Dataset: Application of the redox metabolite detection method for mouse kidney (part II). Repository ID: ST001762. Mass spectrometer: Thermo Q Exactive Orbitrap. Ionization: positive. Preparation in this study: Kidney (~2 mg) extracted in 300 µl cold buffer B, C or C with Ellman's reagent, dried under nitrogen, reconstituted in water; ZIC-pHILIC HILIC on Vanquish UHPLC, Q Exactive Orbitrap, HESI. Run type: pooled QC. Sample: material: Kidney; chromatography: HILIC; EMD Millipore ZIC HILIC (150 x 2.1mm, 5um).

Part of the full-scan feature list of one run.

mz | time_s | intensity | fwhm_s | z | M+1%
187.133 | 1030 | 3.4e4 | 189 | - | -
189.123 | 1030 | 3.2e4 | 111 | - | -
126.066 | 1030 | 3.1e4 | 10 | - | -
539.163 | 1030 | 3.0e4 | 43 | - | -
221.138 | 1030 | 3.0e4 | 22 | - | -
187.097 | 1034 | 3.1e4 | 60 | - | -
390.878 | 1036 | 3.8e4 | 106 | - | -
221.074 | 1039 | 3.3e4 | 81 | - | -
338.908 | 1040 | 4.2e4 | 30 | - | -
181.159 | 1040 | 3.1e4 | 139 | - | -
242.175 | 1040 | 3.1e4 | 22 | - | -
183.149 | 1042 | 4.3e4 | 204 | - | -
74.097 | 1042 | 3.4e4 | 33 | - | -
327.078 | 1042 | 3.3e4 | 46 | - | -
285.200 | 1042 | 3.0e4 | 33 | - | -
760.220 | 1042 | 2.9e4 | 10 | - | -
175.112 | 1045 | 3.6e4 | 157 | - | -
200.173 | 1045 | 3.3e4 | 127 | - | -
235.154 | 1045 | 2.9e4 | 19 | - | -
390.868 | 1046 | 4.1e4 | 156 | - | -
137.096 | 1048 | 3.8e4 | 214 | - | -
229.199 | 1054 | 3.2e4 | 12 | - | -
204.123 | 1057 | 3.4e4 | 192 | - | -
262.144 | 1057 | 3.0e4 | 52 | - | -
256.933 | 1058 | 4.3e4 | 193 | - | -
87.044 | 1058 | 3.0e4 | 10 | - | -
247.227 | 1058 | 3.0e4 | 121 | - | -
199.133 | 1058 | 3.0e4 | 34 | - | -
302.869 | 1058 | 2.9e4 | 16 | - | -
183.939 | 1060 | 4.7e4 | 45 | - | -
347.982 | 1060 | 3.4e4 | 147 | - | -
403.938 | 1060 | 3.2e4 | 76 | - | -
336.859 | 1060 | 2.9e4 | 22 | - | -
181.939 | 1061 | 1.2e5 | 37 | - | -
183.169 | 1061 | 3.4e4 | 216 | - | -
275.957 | 1061 | 3.1e4 | 30 | - | -
182.940 | 1063 | 3.2e4 | 33 | - | -
201.160 | 1063 | 3.0e4 | 64 | - | -
234.952 | 1064 | 4.3e4 | 171 | - | -
456.816 | 1064 | 3.2e4 | 102 | - | -
